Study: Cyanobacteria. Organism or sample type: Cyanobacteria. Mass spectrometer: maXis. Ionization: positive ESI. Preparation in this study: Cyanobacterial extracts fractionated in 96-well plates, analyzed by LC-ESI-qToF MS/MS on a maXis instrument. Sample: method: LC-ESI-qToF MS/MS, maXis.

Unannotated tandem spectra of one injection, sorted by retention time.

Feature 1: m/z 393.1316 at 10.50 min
+++ (over 40%)	121.105,149.021,391.317
++ (10 to 40%)	136.830,166.085,167.031,168.041,173.129,191.090,192.021,313.174,333.759,345.246,390.178

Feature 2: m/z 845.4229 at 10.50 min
+++ (over 40%)	427.276,441.292
++ (10 to 40%)	226.950,301.137,413.249,424.478,428.278,439.276,442.297,777.562,843.136
+ (up to 10%)	191.137,315.158,842.542

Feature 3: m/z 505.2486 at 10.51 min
+++ (over 40%)	503.367
++ (10 to 40%)	284.295,305.171,427.279,437.230,439.285,441.290,463.311,502.349
+ (up to 10%)	149.057,205.077,306.169,485.352,503.285

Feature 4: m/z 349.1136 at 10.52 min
+++ (over 40%)	119.045,129.986,142.120,183.111,197.973,202.153,207.151,247.204,249.182,347.133,347.179,347.253

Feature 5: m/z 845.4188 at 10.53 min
+++ (over 40%)	427.279,441.293,442.299
++ (10 to 40%)	192.008,226.948,258.944,301.154,428.286,430.903,439.283,443.290,831.521,843.513,843.582

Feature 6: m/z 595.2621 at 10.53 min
+++ (over 40%)	193.170,207.117,243.129,252.093,292.154,320.118,337.235,338.243,352.157,375.184,383.306,509.256,525.292,593.403

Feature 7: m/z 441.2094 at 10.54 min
+++ (over 40%)	439.277
++ (10 to 40%)	315.152,412.379,438.241,441.205
+ (up to 10%)	158.112,189.031,231.134,243.946,267.281,315.114,382.235,398.252,413.396

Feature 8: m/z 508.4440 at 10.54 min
+++ (over 40%)	284.294,441.295
++ (10 to 40%)	193.079,210.131,226.950,256.265,270.308,278.008,410.441,428.286,437.233,442.298,506.355,506.583

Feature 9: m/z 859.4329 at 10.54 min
+++ (over 40%)	441.294
++ (10 to 40%)	439.279,442.297
+ (up to 10%)	226.954,857.166

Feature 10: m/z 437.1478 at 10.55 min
+++ (over 40%)	107.084,121.101,128.058,149.024,184.888,199.156,207.036,272.104,351.097,399.172,412.395,434.288,435.230,435.279

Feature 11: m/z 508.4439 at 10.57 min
+++ (over 40%)	441.298
++ (10 to 40%)	109.103,151.948,217.161,246.179,256.258,373.217,385.186,437.235,440.867,442.299,442.774,505.321,506.539

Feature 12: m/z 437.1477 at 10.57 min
+++ (over 40%)	135.118,151.074,159.114,330.666,371.169,395.303,435.295,435.328,435.356
++ (10 to 40%)	181.086,293.206,300.274,371.255,377.199
